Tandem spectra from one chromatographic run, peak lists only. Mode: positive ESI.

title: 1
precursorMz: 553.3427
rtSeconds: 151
x: [70.0704,167.0786,183.1487,184.1095,195.0760,200.1384,211.1423,212.1036,226.1222,229.1537,230.1588,239.1381,244.1292,245.1263,263.1390,267.1414,286.1374,292.1963,308.1676,309.1434,325.1834,326.1992,328.1604,343.1969,360.1926,439.1905,440.2551,441.2469]
rel_int: [101,115,239,108,99,58,318,422,58,999,276,161,223,77,67,148,78,64,85,335,200,107,107,213,68,65,121,99]

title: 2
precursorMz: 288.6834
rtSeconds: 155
x: [70.0649,83.0580,93.0416,110.0724,111.0721,116.0710,117.0689,132.0430,144.0446,153.1025,155.0964,167.1576,178.1346,179.1375,181.1001,183.1560,187.1107,191.0724,206.1393,209.1277,213.0728,216.0231,223.1537,224.1550,229.8498,248.1352,251.1480,252.1473]
rel_int: [76,76,79,999,65,177,57,76,57,122,62,60,669,124,86,84,69,79,67,67,67,62,411,120,86,81,229,165]

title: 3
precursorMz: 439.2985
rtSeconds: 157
x: [70.0684,86.0973,98.0620,116.0730,126.0571,140.1394,183.1503,184.1547,211.1461,212.1461,229.1548,230.1546,324.2297,325.2249,326.2088,327.2073]
rel_int: [82,117,78,169,40,23,999,86,936,134,517,66,44,21,240,45]

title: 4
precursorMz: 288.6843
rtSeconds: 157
x: [70.0651,84.0427,86.0943,95.0598,103.0543,110.0729,116.0732,125.1057,130.0659,138.0725,144.0679,156.0269,161.1073,166.0592,167.1086,172.0806,175.0701,178.1340,178.2214,178.9881,183.1564,190.1224,196.0744,208.0603,222.1655,223.1562,247.1227,251.1456]
rel_int: [120,54,60,52,62,999,56,71,62,71,51,60,84,51,47,65,49,630,71,52,56,69,64,49,79,395,58,208]

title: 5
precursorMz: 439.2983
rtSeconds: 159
x: [70.0697,86.0983,98.0614,116.0720,126.0556,183.1501,184.1532,211.1452,212.1460,229.1556,230.1556,324.2299,326.2087,327.2102]
rel_int: [87,140,32,156,40,999,92,947,110,245,31,74,145,31]

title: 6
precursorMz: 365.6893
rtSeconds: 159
x: [70.0692,80.0595,120.0834,127.0954,130.0441,131.8382,138.0275,147.1134,151.0199,152.1041,167.0819,172.0972,174.0594,187.0762,209.1234,217.1361,218.1365,227.1413,230.1595,237.0863,243.1010,244.1642,245.1713,256.1312,257.1421,270.1087,299.1448,310.1137]
rel_int: [189,70,160,78,90,75,90,235,84,105,999,73,93,84,171,235,116,145,84,81,99,868,87,87,107,64,73,73]

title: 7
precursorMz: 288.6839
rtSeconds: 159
x: [70.0650,86.0937,95.0608,110.0748,116.0723,122.0730,129.1081,159.0910,165.0549,166.1212,174.0510,175.0615,175.1290,176.1088,178.1326,179.0562,179.1415,181.1691,193.1311,213.0919,218.1365,220.1463,223.1576,224.1569,251.1474,252.1479,256.8049,286.1587]
rel_int: [89,187,87,999,87,87,103,78,87,154,98,75,106,73,940,78,273,73,98,73,73,109,809,117,271,78,109,78]

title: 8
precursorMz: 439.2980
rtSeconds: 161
x: [70.0670,86.0984,98.0594,116.0724,167.1543,183.1499,184.1529,211.1448,212.1473,213.1279,215.1342,229.1535,324.2324,326.2083,327.2111,439.2929]
rel_int: [115,110,65,123,33,999,86,903,97,22,23,400,51,199,27,20]

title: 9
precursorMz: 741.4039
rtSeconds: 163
x: [70.0668,120.0758,133.0558,155.0821,183.1490,211.1422,217.1312,224.1362,230.1143,231.1177,240.1701,244.1275,245.1237,252.1344,256.1310,268.1632,284.1422,302.1508,337.2241,365.2142,366.2166,386.6764,484.3058,512.2873,513.2805,594.3325,609.3311,741.3959]
rel_int: [93,158,95,259,470,196,317,149,999,242,172,128,233,112,95,212,156,205,452,433,116,116,289,368,233,158,123,494]

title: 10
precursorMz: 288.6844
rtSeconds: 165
x: [70.0702,83.0624,86.0966,93.0442,95.0622,107.0587,110.0739,111.0759,116.0698,117.0691,121.0470,123.0576,138.0799,155.0966,178.1348,179.1375,181.0404,183.1477,188.1238,194.1156,198.1773,206.1229,210.0878,223.1534,224.1554,251.1524,252.1518,254.0544]
rel_int: [100,77,84,54,182,56,999,72,86,38,26,32,26,40,534,42,36,40,24,34,34,168,29,510,95,155,41,29]

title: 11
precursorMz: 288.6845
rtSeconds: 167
x: [70.0692,71.0716,83.0589,86.1002,95.0634,110.0726,111.0752,112.0890,113.0747,116.0718,117.0656,120.0813,122.0661,149.1035,160.0896,172.0918,178.1343,179.1468,181.1044,188.9905,206.1288,213.1293,223.1567,224.1607,225.1631,235.1570,239.0916,251.1501]
rel_int: [189,34,61,47,87,999,87,33,30,253,38,33,36,30,30,31,917,65,34,34,127,34,677,96,32,31,38,237]

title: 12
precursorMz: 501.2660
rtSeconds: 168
x: [107.0456,119.0429,127.0883,136.0758,146.1025,155.0802,183.1505,184.0802,184.1556,213.0902,216.1268,217.1290,229.1038,230.1115,231.1207,233.1275,234.1318,235.1000,245.1229,252.1356,261.1261,269.1644,301.1916,302.1956,318.1575,337.2236,339.1212,340.1262]
rel_int: [106,95,100,138,112,290,210,388,118,169,106,138,296,999,100,161,144,100,95,166,212,218,126,98,241,408,95,141]

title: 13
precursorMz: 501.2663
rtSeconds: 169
x: [70.0681,120.0843,127.0896,136.0736,155.0822,167.0839,183.1479,184.0704,204.1409,213.0912,217.1348,229.0998,230.1136,231.1131,233.1263,240.1670,245.1327,251.1471,252.1364,261.1249,269.1591,301.1907,302.1561,337.2226,365.2185,387.2009,390.1839,391.1735]
rel_int: [224,105,108,374,470,101,534,131,107,264,193,133,999,113,356,194,210,84,128,170,72,96,140,346,181,88,92,78]

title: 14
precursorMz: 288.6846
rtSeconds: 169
x: [70.0682,83.0624,86.1002,95.0603,110.0733,111.0753,116.0724,120.0813,135.0749,138.0643,145.0489,157.1116,162.1121,178.1349,179.1319,183.1479,185.0765,193.1313,200.1204,206.1293,223.1556,224.1556,233.1437,251.1493,253.0497,258.0630,274.2205,287.1842]
rel_int: [109,71,71,53,999,61,194,23,24,25,45,27,39,737,102,23,28,23,26,45,632,37,22,166,37,28,22,24]

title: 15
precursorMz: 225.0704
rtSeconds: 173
x: [125.0770,128.0532,138.1247,152.0529,153.0456,170.0628,171.0579,172.0636,178.0510,179.0602,179.1872,180.0585,181.0917,197.0660,198.0515,207.0573,208.0564,209.0726]
rel_int: [40,40,49,36,106,50,62,40,37,999,20,122,32,30,36,494,103,52]

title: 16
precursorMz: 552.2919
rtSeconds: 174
x: [98.0628,183.1471,184.0717,195.0739,211.1420,212.1456,215.1435,227.0945,229.1530,230.1643,231.1176,240.1728,244.1275,250.1678,277.0929,308.1969,325.2752,326.2065,327.2091,332.1519,333.1437,342.1423,342.2482,357.1609,399.1973,413.1606,414.6779,439.1931]
rel_int: [64,233,59,69,291,116,69,68,999,75,57,55,137,62,57,55,57,59,59,68,64,75,80,60,64,64,64,183]

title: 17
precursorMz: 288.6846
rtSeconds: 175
x: [70.0676,82.0562,83.0638,86.1000,93.0469,110.0718,111.0737,116.0721,123.0678,124.0739,132.0431,155.0964,160.0812,162.0550,164.0869,178.1347,179.1382,205.1436,206.1268,215.0593,223.1556,224.1608,225.1583,233.1375,235.1271,251.1550,252.1550,263.2179]
rel_int: [77,48,66,108,37,999,181,237,40,46,46,37,37,41,40,623,64,42,83,47,554,84,37,130,43,172,38,40]

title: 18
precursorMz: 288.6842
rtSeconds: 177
x: [70.0673,72.0852,81.0490,86.0941,93.0416,95.0590,110.0735,111.0789,120.0531,123.0537,123.1032,130.0584,140.9935,149.0990,154.0663,166.0553,178.1327,179.1362,183.0699,186.0814,189.0952,206.1336,222.1366,222.8877,223.1568,231.1176,251.1571,270.1818]
rel_int: [115,61,69,140,52,71,999,82,59,69,65,65,63,73,56,61,562,102,54,71,61,94,61,75,360,52,117,69]

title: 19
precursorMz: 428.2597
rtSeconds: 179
x: [70.0645,116.0711,169.1324,171.1152,181.1288,185.1283,197.1261,199.1072,200.1085,202.0906,210.1431,234.1537,263.1412,264.1361,279.1641,280.1661,296.1975,297.2000,298.1762,299.1710,307.0455,350.6564,360.1976,369.2423,379.2377,380.2358,397.2419,398.2482]
rel_int: [215,160,334,568,230,149,468,884,186,149,130,223,780,189,160,215,397,156,999,249,134,175,152,182,137,134,550,145]

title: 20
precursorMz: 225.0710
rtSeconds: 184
x: [129.0504,152.0504,153.0499,154.0667,155.9872,170.0641,171.0580,179.0613,180.0627,181.0724,196.0874,197.0706,198.0755,207.0569,208.0589,210.1528,225.0674]
rel_int: [35,135,37,27,21,26,27,999,247,144,25,107,35,490,57,24,153]

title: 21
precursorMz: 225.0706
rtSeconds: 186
x: [152.0494,153.0473,171.0508,179.0597,180.0612,181.0677,197.0677,207.0546,208.0661]
rel_int: [119,58,52,999,186,23,131,428,57]

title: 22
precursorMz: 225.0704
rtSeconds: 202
x: [152.0512,153.0474,170.0592,171.0559,179.0612,180.0619,197.0719,207.0560,208.0590,225.0670]
rel_int: [88,59,22,46,999,145,60,327,77,121]

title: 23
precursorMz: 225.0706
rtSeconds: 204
x: [128.0495,129.0515,152.0502,153.0462,170.0595,171.0561,179.0606,180.0630,197.0713,207.0552,208.0581]
rel_int: [22,22,87,70,44,55,999,147,76,359,70]

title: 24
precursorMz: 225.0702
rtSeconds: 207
x: [152.0503,153.0471,170.0596,171.0558,179.0613,180.0619,181.0698,197.0715,207.0566,208.0597]
rel_int: [75,67,42,41,999,149,22,79,319,65]

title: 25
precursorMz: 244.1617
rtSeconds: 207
x: [130.0656,145.0518,158.0654,159.0685,160.0812,162.0468,168.0819,172.0768,174.0507,175.0671,180.0638,183.1216,184.0802,185.0786,186.0974,192.0340,198.0939,200.0977,211.0957,212.1064,237.2823,242.1505]
rel_int: [391,146,422,999,138,93,115,404,169,173,98,111,120,226,115,133,240,133,84,111,195,333]

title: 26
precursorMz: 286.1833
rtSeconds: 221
x: [103.0540,131.0488,132.0503,146.0713,155.0725,158.0681,159.0686,160.0773,162.0549,172.0779,175.0574,176.0723,178.1359,183.0647,184.0723,185.1107,186.0891,187.0671,196.0793,198.0936,199.0919,201.0677,209.0816,211.0956,240.1358,270.1861,284.1606,286.1815]
rel_int: [108,94,101,121,114,94,638,108,97,205,194,87,90,83,284,94,104,108,90,479,80,111,101,76,215,340,101,999]

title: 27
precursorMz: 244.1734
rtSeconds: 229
x: [119.9552,130.0656,145.0792,146.0558,152.9526,156.0822,158.0586,159.0684,160.0700,172.0764,173.0804,175.0642,183.0697,184.0769,185.0788,186.0914,187.1019,197.0300,199.0964,204.0977,215.1246,242.1515,244.1703]
rel_int: [21,61,24,22,28,19,38,905,135,146,103,54,23,201,79,77,19,27,21,27,19,165,999]

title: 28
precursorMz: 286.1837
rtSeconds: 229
x: [120.0460,135.0555,143.0823,147.0702,158.0632,159.0687,160.0810,162.0567,172.0772,174.1263,175.0628,177.0486,183.0643,184.0752,186.0693,196.0738,198.0894,199.0971,200.1169,210.1015,214.0967,217.0641,226.1184,240.1338,241.1367,244.1650,268.1631,270.1841]
rel_int: [108,105,132,139,294,992,260,310,236,167,209,108,221,422,124,93,999,236,120,105,105,101,198,120,209,112,124,899]

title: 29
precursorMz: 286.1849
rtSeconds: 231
x: [93.0660,146.0629,147.0588,154.0580,158.0597,159.0707,160.0730,162.0565,170.0541,172.0760,174.0525,175.0586,176.0660,177.0823,182.0874,183.0727,184.0813,185.0780,187.0617,188.0755,197.0924,198.0918,199.0882,202.0810,240.1546,253.0690,268.1811,270.1813]
rel_int: [328,211,211,211,700,802,197,386,219,773,386,365,211,204,248,540,999,452,197,255,204,562,605,197,299,197,204,255]

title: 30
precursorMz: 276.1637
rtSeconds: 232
x: [130.0654,133.0849,146.0557,147.0624,158.0551,159.0639,160.0647,162.0465,163.0623,172.0768,173.0804,174.0785,175.0622,176.0660,177.0739,178.0421,182.0790,188.0723,202.0850,203.0880,216.1446,256.1656,267.0680,273.1649,274.1843,276.1630]
rel_int: [70,169,91,76,169,251,85,91,79,126,70,76,999,193,149,73,82,245,102,99,76,53,105,102,464,254]

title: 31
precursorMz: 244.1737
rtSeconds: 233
x: [130.0583,139.0625,147.0589,158.0594,159.0693,160.0712,168.0845,170.0542,172.0762,173.0827,175.0662,184.0761,185.0802,186.0866,198.0860,242.1531]
rel_int: [31,21,20,53,999,111,48,24,281,85,25,310,164,65,42,247]

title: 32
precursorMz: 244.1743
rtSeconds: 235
x: [120.0432,130.0634,158.0620,159.0688,160.0707,168.0799,172.0757,173.0821,184.0761,185.0815,186.0873,242.1557,244.1707]
rel_int: [15,29,20,748,80,18,182,79,146,82,25,85,999]

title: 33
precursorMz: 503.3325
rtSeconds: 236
x: [159.0713,170.9947,181.1085,242.1543,243.1499,244.1694,245.1771,246.1788,258.1461,260.1682,261.1707,262.1740,276.1544,283.0931,298.1305,324.1073,367.0153,409.1581,421.1793,427.1260]
rel_int: [31,34,52,145,38,918,194,49,78,999,60,38,95,49,43,29,31,34,50,49]

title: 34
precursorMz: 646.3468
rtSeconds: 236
x: [258.1439,259.9774,260.1635,261.1680,374.1936,390.2307,409.1727,458.9719,474.9907]
rel_int: [114,35,999,181,41,69,41,49,47]

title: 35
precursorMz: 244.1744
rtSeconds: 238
x: [130.0648,145.0514,158.0589,159.0682,160.0711,172.0769,173.0809,184.0781,185.0857,242.1513]
rel_int: [22,34,22,999,109,278,53,126,36,89]

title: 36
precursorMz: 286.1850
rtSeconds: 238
x: [130.0654,156.0769,157.0550,158.0656,159.0681,160.0712,162.0554,168.0878,172.0750,174.0569,175.0610,176.0688,177.0400,183.0665,184.0759,185.0823,186.0839,188.0762,198.0910,199.1022,200.0745,202.0901,212.1060,214.1159,226.1200,227.8727,270.1852,286.1822]
rel_int: [132,158,142,235,804,224,406,132,256,100,411,119,95,142,952,192,374,97,717,192,127,206,92,105,127,105,121,999]

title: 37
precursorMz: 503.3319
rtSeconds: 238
x: [159.0744,175.0694,230.1201,242.1443,243.2990,244.0401,244.1715,245.1719,246.0908,246.1808,260.1642,261.1664,262.1670,295.1225,308.0620,309.8995,328.1129,347.8681,351.8980,397.2122,409.1588,410.1723,457.2665,463.4344]
rel_int: [121,44,41,77,48,36,999,251,55,70,630,84,55,48,50,60,43,63,43,38,61,39,32,51]

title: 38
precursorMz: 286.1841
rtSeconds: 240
x: [146.0557,156.0900,159.0693,160.0711,161.0825,162.0531,172.0740,175.0625,183.0653,184.0742,185.0831,186.0840,187.0985,188.0680,196.0800,197.0836,198.0937,199.1055,200.0681,201.0714,202.0856,210.0872,212.1105,213.1005,226.1346,228.1327,242.1670,286.1814]
rel_int: [131,100,440,186,75,536,380,123,261,482,104,257,73,79,83,121,346,121,150,138,94,77,92,75,96,102,83,999]

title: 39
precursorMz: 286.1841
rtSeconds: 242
x: [146.0601,156.0819,158.0577,159.0685,160.0699,162.0566,162.8995,163.0556,172.0754,174.0742,175.0607,176.0659,183.0608,184.0746,185.0797,186.0854,189.0684,198.0920,199.0951,200.0789,201.0854,212.1130,213.1096,224.0973,226.1247,240.1375,268.1699,270.1877]
rel_int: [129,152,248,999,144,364,73,109,255,94,137,169,142,853,142,185,86,786,154,187,78,94,96,76,243,235,81,152]

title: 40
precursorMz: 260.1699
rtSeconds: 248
x: [146.0600,147.0683,148.0702,158.0625,159.0684,162.0558,172.0756,175.0638,176.0684,177.0662,186.0887,188.0712,189.0751,260.1668]
rel_int: [38,81,11,13,67,18,15,435,53,9,27,75,22,999]

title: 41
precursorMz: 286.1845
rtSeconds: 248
x: [120.0463,146.0614,158.0549,159.0689,160.0686,162.0539,168.0825,171.0626,172.0766,173.0880,174.0568,175.0624,176.0711,183.0660,184.0753,185.0816,186.0860,188.0723,196.0775,198.0908,199.0950,201.0772,212.1083,213.1087,214.1225,240.1375,268.1678,286.1818]
rel_int: [44,62,142,636,64,321,79,41,256,40,97,162,48,152,433,89,135,48,66,547,224,39,68,53,51,44,45,999]

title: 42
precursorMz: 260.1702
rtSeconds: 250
x: [130.0678,146.0615,147.0692,148.0729,158.0611,159.0676,162.0545,172.0766,174.0533,175.0645,176.0673,186.0871,188.0704,189.0770,260.1667]
rel_int: [9,50,73,10,7,49,20,10,9,358,43,15,64,17,999]

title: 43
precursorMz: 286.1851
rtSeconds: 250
x: [130.0624,132.0444,145.0544,146.0569,156.0857,158.0602,159.0685,160.0708,162.0538,170.0622,172.0761,173.0818,174.0613,175.0643,176.0697,183.0670,184.0763,185.0810,186.0896,188.0732,198.0908,199.0974,210.0861,212.1045,226.1264,240.1352,270.1872,286.1811]
rel_int: [77,47,42,40,58,100,820,81,174,35,225,69,45,205,46,135,379,147,249,95,492,84,39,61,36,65,54,999]

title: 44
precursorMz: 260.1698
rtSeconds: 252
x: [146.0618,147.0688,158.0590,159.0688,162.0551,172.0784,175.0643,176.0667,188.0724,189.0772,260.1667]
rel_int: [68,76,11,51,19,13,426,57,75,16,999]

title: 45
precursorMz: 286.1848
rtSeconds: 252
x: [130.0671,146.0575,156.0827,158.0613,159.0680,160.0784,162.0551,171.0684,172.0756,174.0545,175.0631,176.0710,183.0707,184.0760,185.0810,186.0856,187.0914,188.0732,196.0777,198.0909,199.0971,200.0811,202.0871,212.1055,213.1116,226.1266,240.1378,270.1852]
rel_int: [51,109,115,214,999,104,488,55,388,97,262,155,312,515,271,224,87,67,54,554,168,56,108,130,58,71,92,58]

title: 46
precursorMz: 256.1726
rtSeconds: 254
x: [97.0743,144.0447,146.0636,147.0667,159.0704,161.0746,168.0819,170.0544,171.0699,172.0703,173.0804,174.0927,175.0599,176.0698,183.0612,184.0767,185.0764,186.0621,188.0776,189.0776,190.9667,195.1112,198.0873,199.0933,200.0748,201.0859,225.0912,256.1689]
rel_int: [174,180,180,208,629,157,348,152,123,522,163,129,814,202,163,567,264,999,180,118,140,152,118,202,118,230,157,600]

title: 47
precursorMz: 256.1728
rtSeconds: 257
x: [125.0770,133.0485,145.0487,146.0567,147.0746,159.0713,167.1166,168.0903,172.0218,172.0785,173.0768,174.0544,175.0639,176.0634,184.0736,185.0792,186.0541,187.0584,188.0759,190.0783,195.1114,198.0875,198.9137,201.0861,202.0815,215.0875,216.0983,256.1723]
rel_int: [64,71,76,112,71,296,85,107,68,120,66,132,601,156,459,81,999,178,110,93,98,105,68,68,103,76,68,144]

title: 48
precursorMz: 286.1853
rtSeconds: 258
x: [130.0669,144.0450,146.0580,156.0826,158.0604,159.0687,160.0756,162.0555,168.0814,172.0759,173.0828,174.0541,175.0637,176.0721,183.0677,184.0768,185.0849,186.0877,188.0732,196.0775,198.0916,199.0969,200.0952,202.0860,212.1059,226.1216,240.1414,270.1838]
rel_int: [66,47,99,93,220,999,107,376,45,374,64,91,302,99,269,665,211,428,108,56,693,201,54,69,181,110,113,93]

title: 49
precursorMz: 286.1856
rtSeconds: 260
x: [130.0647,144.0449,146.0606,156.0807,158.0596,159.0681,160.0737,162.0550,163.0560,172.0759,173.0793,174.0554,175.0638,176.0701,183.0673,184.0756,185.0819,186.0867,188.0711,198.0906,199.0965,200.1021,212.1048,214.1224,226.1217,240.1373,268.1706,270.1837]
rel_int: [57,55,94,68,207,999,103,336,34,285,56,48,214,97,170,560,147,235,84,510,102,50,133,34,57,101,51,39]

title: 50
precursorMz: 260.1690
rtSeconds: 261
x: [104.0498,110.0735,120.0810,132.0797,144.0428,146.0589,147.0686,148.0656,158.0564,159.0685,160.0708,162.0574,172.0757,173.0683,174.0560,175.0630,176.0658,177.0680,186.0598,187.0551,188.0711,189.0763,200.0952,201.0769,218.1174,240.1382,258.1490,260.1653]
rel_int: [10,11,11,11,20,53,103,13,22,138,37,49,45,18,45,478,24,10,178,26,105,31,17,15,11,14,92,999]

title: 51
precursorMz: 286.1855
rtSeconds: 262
x: [130.0687,144.0476,146.0623,156.0800,158.0608,159.0682,160.0733,162.0555,172.0749,173.0818,174.0557,175.0631,176.0701,183.0671,184.0751,185.0815,186.0878,188.0686,196.0752,198.0907,199.0947,200.0990,210.0898,212.1057,226.1224,240.1412,268.1670,270.1834]
rel_int: [69,50,80,41,273,999,74,358,279,102,63,195,96,231,622,154,262,112,41,584,112,59,44,170,85,73,55,50]

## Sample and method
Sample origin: Pseudomonas aeruginosa
Acquired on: microTOF LC
Genotype: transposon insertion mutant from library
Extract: ethyl acetate/methanol
Strain: PA14
Dataset: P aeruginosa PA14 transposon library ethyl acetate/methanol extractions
